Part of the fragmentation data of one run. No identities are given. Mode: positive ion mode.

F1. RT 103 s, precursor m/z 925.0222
677.9835	35
789.9933	50
922.0093	999
923.0079	321
925.0232	47

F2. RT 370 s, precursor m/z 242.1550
130.0658	8
158.0589	12
159.0683	275
160.0718	29
167.0719	9
168.0808	105
169.0832	8
170.0592	12
172.0759	130
173.0802	23
183.0675	10
184.0766	575
185.0830	320
186.0890	81
187.0923	7
198.0902	39
199.0986	12
242.1549	999

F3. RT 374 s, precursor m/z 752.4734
266.1495	999
267.1535	198
268.1534	57
284.1613	33
384.7136	37
393.7248	69
394.2323	71
506.3011	69
506.8042	76
507.2954	68
509.3123	369
510.3113	201
511.3139	52

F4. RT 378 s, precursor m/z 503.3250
159.0672	39
162.0553	24
242.1522	12
244.1692	999
245.1722	239
246.1749	19
260.1639	848
261.1670	142
262.1697	16

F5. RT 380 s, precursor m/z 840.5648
242.1921	17
355.2598	51
356.2646	87
357.2659	38
373.2718	40
374.2758	52
375.2773	34
426.3231	17
427.3226	27
428.3266	25
431.2757	999
432.2765	269
433.2792	97
449.2849	54
450.2883	35
819.5809	41
820.5887	35
840.5640	175

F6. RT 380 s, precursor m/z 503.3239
159.0666	28
162.0544	13
242.1509	12
244.1682	999
245.1706	184
246.1727	14
260.1632	702
261.1675	125
262.1687	12

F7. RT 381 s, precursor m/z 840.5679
355.2616	56
356.2650	71
357.2735	49
358.2622	19
373.2693	30
374.2793	37
375.2763	25
376.2794	21
426.3179	18
427.3221	39
428.3215	22
431.2762	999
432.2798	298
433.2852	108
449.2858	64
819.5776	19
820.5839	30
840.5696	208

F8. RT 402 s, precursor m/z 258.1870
130.0649	12
146.0596	18
147.0670	21
158.0600	14
159.0688	451
160.0721	70
172.0758	247
173.0806	50
174.0875	8
175.0628	181
176.0672	18
184.0751	25
185.0806	7
186.0902	23
188.0704	30
189.0763	9
256.1682	30
258.1868	999

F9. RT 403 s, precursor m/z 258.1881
130.0658	15
146.0601	21
147.0674	19
158.0606	11
159.0692	461
160.0723	65
161.0760	6
172.0764	233
173.0815	55
174.0882	7
175.0634	212
176.0666	18
184.0753	15
185.0813	6
186.0918	24
188.0709	26
256.1697	17
258.1876	999

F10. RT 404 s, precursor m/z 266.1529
158.0595	83
159.0667	640
160.0379	98
160.0712	91
172.0749	198
173.0781	88
177.0425	83
183.0681	710
184.0766	530
185.0836	253
196.0750	498
197.0841	310
198.0889	113
210.0922	999
211.0970	404
266.1506	102

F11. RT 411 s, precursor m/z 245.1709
159.0681	999
160.0712	147
172.0719	242
175.0581	197

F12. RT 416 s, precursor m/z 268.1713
145.0513	26
158.0594	39
159.0681	396
160.0731	37
172.0755	105
177.0407	28
183.0678	219
184.0753	200
185.0815	70
186.0896	19
196.0756	120
197.0816	49
198.0910	71
210.0919	517
211.0975	135
212.1038	34
224.1066	39
268.1707	999

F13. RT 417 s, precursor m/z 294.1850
158.0640	63
159.0671	397
160.0711	101
172.0751	97
184.0718	147
185.0827	115
198.0886	120
200.1039	52
210.0913	102
211.0992	62
225.1107	72
292.1608	164
294.1846	999

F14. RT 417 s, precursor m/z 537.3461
159.0648	15
183.0670	19
184.0743	42
196.0773	15
211.1007	24
268.1691	999
269.1710	234
270.1839	508
271.1873	90
272.1872	14

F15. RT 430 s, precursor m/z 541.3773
159.0668	12
185.0833	13
270.1862	952
271.1881	204
272.2028	999
272.7418	36
273.2040	321
274.2052	19

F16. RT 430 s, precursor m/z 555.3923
159.0682	28
160.0746	10
172.0760	17
270.1838	171
271.1875	32
272.2010	430
273.2029	102
284.2008	999
285.2038	217
286.2061	23

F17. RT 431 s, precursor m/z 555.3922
159.0663	22
172.0720	14
173.0793	11
186.0903	11
270.1859	34
271.1883	14
272.1991	416
273.2031	89
274.2031	24
284.2003	999
285.2033	174
286.2078	27

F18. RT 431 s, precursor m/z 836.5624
292.1658	107
294.1810	999
295.1830	264
296.1906	80
312.1923	100
426.7672	63
427.2706	38
435.7734	47
436.7756	31
561.3517	43
562.3704	85
562.8536	48
563.3638	70
564.3478	41
565.3732	294
566.3760	114
567.3751	38

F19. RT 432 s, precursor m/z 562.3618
270.1777	22
272.2024	47
273.1998	19
292.1652	193
293.1674	43
294.1819	999
295.1860	124
296.1948	26
310.1771	47
312.1920	42
426.7684	26
427.2694	24
435.7792	28

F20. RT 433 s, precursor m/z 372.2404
251.1509	35
356.2087	153
357.2092	68
372.2416	999

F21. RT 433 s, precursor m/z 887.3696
294.1793	56
352.1494	76
557.1636	117
614.1851	132
615.1851	84
616.1728	999
617.1802	455
618.1805	102
619.1775	101
885.3477	102
887.3621	325

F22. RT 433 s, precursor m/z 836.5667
292.1653	124
293.1657	48
294.1807	999
295.1835	229
296.1933	79
312.1903	64
426.7657	46
427.2639	52
436.2902	49
561.3531	39
562.3721	51
562.8629	99
563.3614	76
565.3705	340
566.3750	123

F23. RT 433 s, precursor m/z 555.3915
159.0695	17
160.0729	20
172.0734	15
270.1841	68
271.1841	20
272.1997	667
273.2016	95
274.2053	19
282.1810	33
284.1996	999
285.2024	215
286.2047	32
288.1949	95

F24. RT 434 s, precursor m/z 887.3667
294.1817	49
555.1579	41
557.1561	89
614.1750	141
615.1913	72
616.1744	999
617.1761	512
618.1791	142
619.1836	48
885.3543	73
887.3621	313

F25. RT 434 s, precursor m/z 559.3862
159.0678	38
186.0875	14
270.1841	105
271.1848	38
272.1992	999
273.2021	218
274.2027	43
284.1974	94
285.2014	96
286.2051	13
288.1942	681
289.1985	138
290.1962	37
291.1874	13
292.1611	37
294.1818	19

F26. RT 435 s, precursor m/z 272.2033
130.0648	26
146.0592	13
158.0588	28
159.0692	518
160.0723	164
161.0753	10
168.0797	12
172.0762	449
173.0814	127
174.0876	16
177.0403	8
184.0749	120
185.0810	58
186.0900	67
187.0934	10
214.1215	13
270.1844	206
272.2036	999

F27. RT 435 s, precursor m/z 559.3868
159.0678	17
162.0544	19
172.0748	17
270.1822	143
271.1845	23
272.1996	999
273.2034	240
274.2064	34
284.1980	98
285.2047	73
286.2050	17
288.1939	606
289.1965	135
290.1981	21
292.1672	29
294.1809	19

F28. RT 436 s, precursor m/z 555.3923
159.0653	37
160.0702	19
172.0765	21
186.0903	17
228.1466	15
270.1826	157
271.1859	15
272.1996	876
273.2033	121
282.1879	27
284.2008	999
285.2032	198
286.2069	51
288.1950	214

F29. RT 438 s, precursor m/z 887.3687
557.1637	43
558.1679	17
614.1791	85
615.1835	32
616.1755	999
617.1781	376
618.1800	82
619.1860	28
634.1822	12
885.3553	43
887.3679	211

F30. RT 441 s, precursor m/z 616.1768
484.1323	51
498.1549	78
499.1572	77
555.1639	60
557.1622	760
558.1662	370
614.1832	95
616.1752	999

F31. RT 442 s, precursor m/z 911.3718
557.1666	55
614.1721	84
616.1761	999
617.1801	334
618.1826	126
909.3682	87
911.3702	290

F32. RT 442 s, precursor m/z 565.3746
159.0676	48
160.0784	29
185.0838	22
198.0877	19
270.1849	128
271.1871	39
272.2007	669
273.2028	120
294.1818	132
295.1871	29
296.2003	999
297.2027	155
298.2043	28
437.2617	29

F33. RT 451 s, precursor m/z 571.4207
172.0746	15
185.0809	20
272.1977	90
273.1998	32
284.1965	153
285.2043	20
286.1722	17
286.2154	999
287.2178	251
288.2165	33
296.2031	34
297.2038	17
298.2161	76

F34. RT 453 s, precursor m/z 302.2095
159.0672	238
160.0703	402
161.0742	65
172.0721	89
173.0780	231
174.0809	157
185.0731	55
186.0856	67
228.1371	53
264.2669	83
282.2782	929
283.2838	232
298.2153	57
299.2181	342
300.2216	999
302.2113	302

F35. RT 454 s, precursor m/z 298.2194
130.0646	16
146.0591	12
158.0596	39
159.0690	511
160.0726	148
172.0766	479
173.0819	192
174.0856	16
184.0757	102
185.0822	74
186.0906	88
187.0944	12
198.0905	52
199.0982	28
200.1062	23
212.1064	12
296.2009	80
298.2184	999

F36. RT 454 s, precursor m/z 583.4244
172.0758	19
284.1987	76
285.2009	25
286.2160	730
286.2730	11
287.2186	149
288.2229	26
296.1973	33
298.2162	999
299.2188	220
300.2209	26

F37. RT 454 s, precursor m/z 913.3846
318.1683	55
320.1963	422
321.2012	64
557.1693	115
614.1868	74
615.2167	49
616.1750	999
616.4041	63
617.1808	413
617.4093	114
618.1766	133
618.4067	73
619.1774	55
913.3884	273

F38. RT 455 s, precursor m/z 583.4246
172.0741	21
284.1992	100
285.2032	36
286.2163	654
287.2188	117
288.2248	22
296.1999	16
298.2164	999
299.2186	218
300.2216	41

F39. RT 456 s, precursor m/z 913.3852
320.1970	484
321.1982	140
557.1689	89
614.1743	136
615.1743	86
615.3880	58
616.1747	999
617.1745	430
617.4051	290
618.1799	95
618.4078	70
619.1740	99
913.3832	355

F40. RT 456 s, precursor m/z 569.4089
172.0784	52
270.1837	93
271.1962	62
272.2006	394
273.2023	132
284.1941	52
286.2163	172
296.2003	51
298.2158	999
299.2197	209
300.2163	60
314.2102	47
320.1926	47

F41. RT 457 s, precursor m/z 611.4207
172.0754	65
296.2040	48
297.1978	47
298.2165	999
299.2176	207
314.2121	960
315.2142	307
316.2161	59
318.1849	55
320.1967	45

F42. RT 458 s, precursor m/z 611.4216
160.0757	71
172.0774	72
286.2125	35
296.1986	150
298.2165	999
299.2200	314
300.2253	62
314.2116	763
315.2123	217
316.2166	34

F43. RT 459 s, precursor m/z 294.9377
146.0608	34
158.0606	87
159.0681	999
160.0736	70
172.0757	795
173.0828	152
183.0676	59
184.0750	284
185.0823	136
186.0900	86
196.0752	49
197.0837	38
198.0909	100
199.0980	34
210.0911	153
211.0970	45
212.1068	41
224.1074	33

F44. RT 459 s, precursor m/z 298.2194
130.0643	12
158.0592	24
159.0689	449
160.0732	69
172.0763	407
173.0816	107
174.0844	12
183.0670	13
184.0755	58
185.0827	40
186.0908	47
198.0913	27
199.0980	16
200.1049	14
210.0907	21
212.1059	9
296.2009	129
298.2183	999

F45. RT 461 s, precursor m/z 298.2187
158.0596	24
159.0685	389
160.0729	65
172.0764	378
173.0819	99
183.0675	16
184.0752	55
185.0820	32
186.0906	49
196.0752	12
198.0904	28
199.0983	20
200.1058	11
210.0909	25
211.0967	10
212.1059	14
296.2009	157
298.2182	999

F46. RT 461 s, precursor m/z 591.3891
159.0635	25
172.0761	29
184.0750	12
185.0841	12
296.2007	458
297.2033	123
298.2162	999
299.2204	71
320.1902	16

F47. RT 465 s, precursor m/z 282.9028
159.0675	846
168.0784	166
172.0765	525
173.0831	354
174.0522	168
184.0761	656
185.0795	999
186.0905	327
198.0887	176
200.0732	207

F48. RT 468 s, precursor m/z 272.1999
159.0668	233
160.0741	66
172.0766	121
175.0621	136
184.0749	52
185.0847	68
186.0832	35
270.1814	90
272.1996	999

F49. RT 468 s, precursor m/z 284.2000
159.0664	910
160.0701	127
172.0750	685
173.0825	118
174.0610	187
175.0627	339
184.0747	334
185.0827	212
186.0511	104
186.0908	189
198.0907	109
284.1999	999

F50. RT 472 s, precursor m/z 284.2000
146.0593	262
159.0680	685
172.0756	460
173.0797	290
175.0632	675
176.0665	142
184.0771	299
185.0808	321
186.0540	279
186.0829	142
284.2006	999

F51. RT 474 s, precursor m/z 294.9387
158.0581	116
158.9647	92
159.0675	999
160.0736	164
172.0760	739
173.0805	125
177.0380	92
183.0667	596
184.0744	464
185.0845	191
196.0764	278
197.0803	137
198.0890	198
210.0920	988
211.0977	260
212.1046	109
224.1086	189
225.1141	82

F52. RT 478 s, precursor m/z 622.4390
296.1985	53
297.2034	55
298.2162	831
299.2190	213
300.2274	55
324.2315	999
325.2358	208
326.2393	86

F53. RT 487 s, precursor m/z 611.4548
172.0733	40
186.0912	53
298.2160	378
299.2211	174
300.2315	677
301.2362	141
310.2181	53
311.2180	40
312.2307	999
313.2359	195
314.2412	79

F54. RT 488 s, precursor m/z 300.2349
146.0594	6
159.0685	311
160.0725	43
168.0805	7
172.0762	193
173.0820	45
174.0867	8
184.0757	74
185.0827	68
186.0898	41
198.0916	8
214.1229	8
228.1371	7
298.2166	245
300.2347	999

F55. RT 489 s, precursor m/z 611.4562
159.0671	55
172.0758	33
186.0861	32
298.2152	178
299.2141	41
300.2307	999
301.2339	189
302.2393	26
310.2144	97
312.2320	846
313.2347	185
314.2318	51
316.2254	173
322.2171	45

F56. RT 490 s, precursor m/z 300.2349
159.0682	338
160.0726	44
168.0791	5
172.0755	205
173.0806	45
174.0876	7
184.0750	46
185.0814	31
186.0897	32
187.0923	6
198.0899	5
214.1207	9
228.1369	6
298.2159	138
300.2341	999

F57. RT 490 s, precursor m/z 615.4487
298.2137	127
299.2167	45
300.2304	999
301.2339	305
302.2386	51
312.2309	161
313.2333	67
314.2404	40
316.2246	612
317.2315	117
318.2411	35
320.1889	46
322.2104	77

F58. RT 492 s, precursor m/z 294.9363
115.9652	55
159.0666	535
160.0737	53
168.0812	120
172.0748	374
173.0840	64
184.0758	999
185.0832	669
186.0900	183
197.0830	50
198.0876	93
211.0960	55

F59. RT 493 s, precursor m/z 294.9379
158.0556	222
159.0669	768
160.0730	164
168.0825	356
172.0759	395
173.0801	213
184.0766	999
185.0824	869
186.0851	207
198.0893	337

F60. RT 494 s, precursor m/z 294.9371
158.0586	263
159.0638	238
160.0763	254
168.0775	575
172.0750	318
173.0819	200
184.0722	879
185.0800	999
186.0899	461

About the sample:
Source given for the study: Mus musculus
Acquired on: maXis 4G
Material: microbial isolate extract
Title: Subset of metabolome from diseased human lung for protocol example
Tags: diseased human lung metabolome
Repository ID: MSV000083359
